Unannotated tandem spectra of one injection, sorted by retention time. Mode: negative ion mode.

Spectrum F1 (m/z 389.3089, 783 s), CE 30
59.014 = 999
191.499 = 55
54.246 = 54
152.309 = 53
71.894 = 52
169.087 = 52
109.469 = 50

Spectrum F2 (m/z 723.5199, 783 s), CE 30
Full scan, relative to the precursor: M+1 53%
330.295 = 999
160.979 = 937
701.844 = 819
543.573 = 803
146.109 = 759

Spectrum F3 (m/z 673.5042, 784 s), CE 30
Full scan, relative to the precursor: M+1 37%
410.480 = 999
77.453 = 847
129.532 = 759

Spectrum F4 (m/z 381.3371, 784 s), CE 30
381.338 = 999
85.693 = 146
73.155 = 145
62.271 = 135
101.463 = 133

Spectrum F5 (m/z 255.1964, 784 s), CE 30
255.197 = 999
180.845 = 48

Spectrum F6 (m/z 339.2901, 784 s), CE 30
339.291 = 999
50.264 = 89

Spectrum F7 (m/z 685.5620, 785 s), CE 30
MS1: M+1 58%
637.110 = 999
145.093 = 997
167.652 = 922
93.660 = 895
282.149 = 881

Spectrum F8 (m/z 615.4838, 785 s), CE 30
88.641 = 999
141.699 = 966
92.202 = 903
64.944 = 877
113.627 = 871
400.678 = 870
307.901 = 864
89.418 = 851
89.271 = 806
113.534 = 798

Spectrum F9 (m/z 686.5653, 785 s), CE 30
260.624 = 999
343.089 = 996
98.771 = 948
129.757 = 901
401.653 = 859
132.856 = 851
111.324 = 757

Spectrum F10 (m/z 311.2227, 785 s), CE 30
311.222 = 999
151.198 = 581

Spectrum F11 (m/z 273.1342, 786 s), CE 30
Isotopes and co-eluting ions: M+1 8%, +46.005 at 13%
59.014 = 999
273.136 = 884
213.077 = 766
87.009 = 730
143.003 = 321

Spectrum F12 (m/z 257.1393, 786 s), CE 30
257.141 = 999
87.009 = 573
153.093 = 485
97.066 = 413

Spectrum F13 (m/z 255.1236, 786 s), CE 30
255.123 = 999
123.082 = 533

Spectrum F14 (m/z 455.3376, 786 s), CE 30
59.014 = 999
55.704 = 390
223.600 = 371
223.630 = 361
323.169 = 359
224.984 = 358
74.177 = 323

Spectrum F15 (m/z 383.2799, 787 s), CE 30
383.285 = 999
145.625 = 694
59.808 = 585
174.931 = 582

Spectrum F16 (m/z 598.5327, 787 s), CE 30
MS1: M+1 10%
97.400 = 999
168.875 = 971
70.314 = 951
106.776 = 951
64.663 = 899
99.792 = 891
71.847 = 842

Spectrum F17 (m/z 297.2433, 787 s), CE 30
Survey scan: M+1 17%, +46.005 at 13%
297.243 = 999
72.945 = 52

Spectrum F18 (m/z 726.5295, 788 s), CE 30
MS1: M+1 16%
633.881 = 999
155.135 = 983
704.355 = 970
685.799 = 936
537.089 = 935
610.913 = 935
236.995 = 910
512.188 = 910
83.067 = 896
148.193 = 893
592.942 = 887
245.307 = 874
461.445 = 869
281.131 = 863
589.744 = 855
653.431 = 851
86.058 = 840
546.486 = 839
212.043 = 835
368.939 = 831
383.953 = 828
217.818 = 826
352.805 = 825
150.095 = 822
304.814 = 820
86.109 = 819
290.292 = 818
80.953 = 816
219.834 = 815
440.011 = 808
239.204 = 806
353.929 = 802
91.021 = 801
106.940 = 795
394.481 = 792
325.928 = 787

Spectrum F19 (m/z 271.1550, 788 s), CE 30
271.157 = 999
134.093 = 806

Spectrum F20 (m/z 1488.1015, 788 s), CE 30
267.233 = 999
255.232 = 220
702.508 = 198
281.249 = 193
728.520 = 157
452.281 = 44

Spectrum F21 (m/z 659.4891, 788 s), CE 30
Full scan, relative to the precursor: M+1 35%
283.264 = 999
457.515 = 909
87.665 = 841
108.616 = 821
100.792 = 797
106.582 = 762
153.543 = 742

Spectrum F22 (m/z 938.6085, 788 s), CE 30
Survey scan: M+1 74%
141.017 = 999
120.473 = 242
106.314 = 221
118.188 = 203
121.640 = 185

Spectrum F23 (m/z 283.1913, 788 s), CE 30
283.264 = 999
283.195 = 20
283.305 = 19
283.157 = 11

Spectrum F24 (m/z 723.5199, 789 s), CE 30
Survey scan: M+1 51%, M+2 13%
275.200 = 999
303.233 = 445
305.247 = 267
276.205 = 248
279.186 = 236
650.128 = 208
709.191 = 205
279.757 = 203
76.943 = 201

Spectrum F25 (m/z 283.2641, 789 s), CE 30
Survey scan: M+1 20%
283.264 = 999
83.050 = 10

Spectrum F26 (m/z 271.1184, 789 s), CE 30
271.119 = 999
87.008 = 657

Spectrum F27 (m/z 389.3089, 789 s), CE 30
59.014 = 999
242.344 = 79
163.886 = 75

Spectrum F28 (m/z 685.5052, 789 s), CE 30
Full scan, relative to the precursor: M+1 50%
185.991 = 999
155.084 = 987
405.430 = 965
475.534 = 937
353.369 = 914
112.063 = 897
108.925 = 880

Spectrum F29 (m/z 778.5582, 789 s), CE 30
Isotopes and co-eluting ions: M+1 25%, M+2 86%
284.267 = 999
778.556 = 907
283.264 = 762
285.271 = 593
282.252 = 376
281.249 = 261
303.234 = 134
286.275 = 131
152.996 = 129
295.266 = 104
301.216 = 87
390.226 = 64
189.227 = 62
270.254 = 59
165.169 = 56

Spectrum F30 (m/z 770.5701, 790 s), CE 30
281.249 = 999
282.252 = 55
770.572 = 54

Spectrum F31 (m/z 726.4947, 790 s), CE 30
166.829 = 999
85.502 = 966
276.208 = 943
134.012 = 869
84.643 = 850

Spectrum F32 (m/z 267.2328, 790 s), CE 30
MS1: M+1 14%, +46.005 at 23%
267.233 = 999
97.929 = 73
127.706 = 69
102.318 = 66
202.395 = 59

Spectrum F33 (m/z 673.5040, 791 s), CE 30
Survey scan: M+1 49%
224.457 = 999
111.874 = 950

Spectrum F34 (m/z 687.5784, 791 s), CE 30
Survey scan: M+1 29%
186.074 = 999
300.869 = 961
97.128 = 932

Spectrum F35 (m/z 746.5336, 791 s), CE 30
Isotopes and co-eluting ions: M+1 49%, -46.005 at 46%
241.217 = 999
270.253 = 286
269.248 = 285
282.251 = 221
281.251 = 200
265.889 = 181

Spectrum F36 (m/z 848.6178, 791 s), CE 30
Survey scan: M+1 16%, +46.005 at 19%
282.252 = 999
281.249 = 702
283.255 = 601
774.584 = 307
284.259 = 212
435.182 = 124
263.100 = 110
139.902 = 105

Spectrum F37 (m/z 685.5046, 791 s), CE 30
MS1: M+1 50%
79.536 = 999
105.092 = 996
139.849 = 958
77.134 = 891
78.156 = 881
98.446 = 797

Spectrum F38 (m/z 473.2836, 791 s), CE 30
473.282 = 999
59.014 = 278
229.277 = 83
62.961 = 70

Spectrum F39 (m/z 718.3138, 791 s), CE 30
268.236 = 999
267.234 = 985
269.249 = 407
270.253 = 315
253.989 = 95
159.055 = 73

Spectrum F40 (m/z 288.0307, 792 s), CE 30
59.014 = 999
227.974 = 157
203.974 = 110

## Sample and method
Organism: Caenorhabditis elegans
Instrument: Thermo Orbitrap ID-X Tribrid
Material: whole worms (day 1 adults)
Time: day 1 adult
Genotype: wild type
Method: negative mode lipidomics, C18
Medium: NGM plates with OP50, 51 mM NaCl
Sample: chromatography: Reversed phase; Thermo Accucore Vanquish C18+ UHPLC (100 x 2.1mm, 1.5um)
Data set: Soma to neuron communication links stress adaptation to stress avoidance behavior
